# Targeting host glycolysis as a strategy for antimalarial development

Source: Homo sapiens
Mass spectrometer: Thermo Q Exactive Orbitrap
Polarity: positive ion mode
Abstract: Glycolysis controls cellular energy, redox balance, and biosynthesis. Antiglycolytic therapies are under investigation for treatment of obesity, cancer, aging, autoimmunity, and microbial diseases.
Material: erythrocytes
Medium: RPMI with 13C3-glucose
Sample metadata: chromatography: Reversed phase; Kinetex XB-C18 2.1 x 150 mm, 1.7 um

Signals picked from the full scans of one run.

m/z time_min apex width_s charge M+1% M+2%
79.022 0.07 9.4e7 9 - - -
122.060 0.14 2.5e5 7 - - -
131.118 0.17 1.1e7 7 - - -
79.022 0.19 8.4e7 4 - - -
79.022 0.25 6.9e7 3 - - -
79.022 0.27 8.2e7 14 - - -
81.018 0.27 3.9e6 9 - - -
220.118 0.27 4.2e5 7 - - -
79.024 0.30 6.1e5 14 - - -
122.060 0.35 2.4e5 6 - - -
100.076 0.40 9.0e6 3 - - -
79.019 0.42 1.1e6 14 - - -
74.061 0.48 1.6e7 21 - - -
100.076 0.48 9.1e6 8 - - -
79.019 0.51 1.3e6 4 - - -
81.018 0.53 3.9e6 11 - - -
131.118 0.54 1.2e7 35 - - -
79.022 0.56 8.2e7 7 - - -
122.547 0.61 3.7e5 3 - - -
79.022 0.66 7.0e7 7 - - -
100.076 0.70 8.6e6 14 - - -
79.019 0.71 1.4e6 5 - - -
81.018 0.73 3.2e6 5 - - -
122.060 0.74 2.5e5 5 - - -
79.019 0.78 1.2e6 3 - - -
102.034 0.82 1.1e6 44 - - -
161.970 0.83 2.7e5 50 - - -
79.022 0.84 6.5e7 7 - - -
81.018 0.84 3.2e6 17 - - -
184.986 0.84 5.7e5 53 - - -
74.061 0.86 1.2e7 11 - - -
131.118 0.86 1.1e7 8 - - -
239.162 0.86 3.9e5 37 - - -
79.024 0.88 4.5e5 10 - - -
301.141 0.90 4.1e5 6 - - -
79.022 0.91 6.1e7 5 - - -
99.532 0.92 3.7e5 59 - - -
116.972 0.92 2.4e5 53 - - -
100.076 0.94 8.7e6 17 - - -
135.102 0.94 1.6e6 37 - - -
159.969 0.94 7.3e5 46 - - -
185.983 0.94 2.7e5 49 - - -
74.061 0.95 1.2e7 13 - - -
141.959 0.97 1.1e6 48 - - -
79.022 0.98 5.7e7 8 - - -
82.538 0.99 3.7e6 2 - - -
182.985 0.99 7.7e5 47 - - -
94.545 0.99 4.5e5 8 - - -
110.009 1.00 3.0e6 2 - - -
94.046 1.01 1.4e7 2 1 2 -
179.991 1.01 4.4e5 5 - - -
251.829 1.01 3.8e5 8 - - -
71.530 1.02 1.1e6 2 - - -
252.163 1.02 5.5e5 6 - - -
95.546 1.02 3.2e5 6 - - -
207.986 1.02 2.8e5 5 - - -
203.007 1.02 2.4e5 5 - - -
94.046 1.04 2.6e7 5 1 1 -
131.118 1.04 1.2e7 10 - - -
73.533 1.04 5.9e6 5 - - -
95.044 1.04 3.8e6 6 - - -
94.546 1.04 3.2e6 6 - - -
94.547 1.04 1.9e6 6 - - -
124.041 1.04 1.8e6 5 1 6 -
125.986 1.04 1.7e6 30 - - -
79.019 1.04 1.6e6 11 - - -
101.031 1.04 1.6e6 5 - - -
188.023 1.04 9.9e5 5 1 14 -
70.013 1.04 7.6e5 7 - - -
112.539 1.04 7.1e5 6 - - -
85.089 1.04 6.6e5 6 - - -
93.603 1.04 5.6e5 7 - - -
145.035 1.04 5.5e5 5 - - -
203.076 1.04 4.7e5 5 - - -
81.521 1.04 4.5e5 9 - - -
74.034 1.04 3.7e5 5 - - -
98.551 1.04 3.7e5 6 - - -
161.029 1.04 3.1e5 4 - - -
143.078 1.04 2.7e5 4 - - -
96.535 1.04 2.6e5 6 - - -
103.051 1.04 2.5e5 6 - - -
85.029 1.04 2.4e5 5 - - -
200.040 1.04 2.4e5 6 - - -
128.019 1.05 4.5e7 5 1 3 15
82.538 1.05 4.2e7 5 1 1 -
151.035 1.05 3.6e7 5 1 5 14
110.009 1.05 1.7e7 3 1 3 14
123.041 1.05 1.5e7 5 1 4 14
100.025 1.05 1.5e7 5 1 2 16
71.030 1.05 1.0e7 5 - - -
105.004 1.05 7.9e6 4 1 13 14
241.999 1.05 7.7e6 5 1 26 29
82.015 1.05 7.3e6 5 1 2 15
83.537 1.05 6.7e6 6 - - -
129.020 1.05 6.0e6 5 1 8 8
83.038 1.05 5.6e6 6 - - -
152.036 1.05 4.2e6 5 1 11 7
218.984 1.05 4.1e6 5 1 26 28
86.993 1.05 3.8e6 4 1 13 15
83.039 1.05 2.8e6 6 - - -
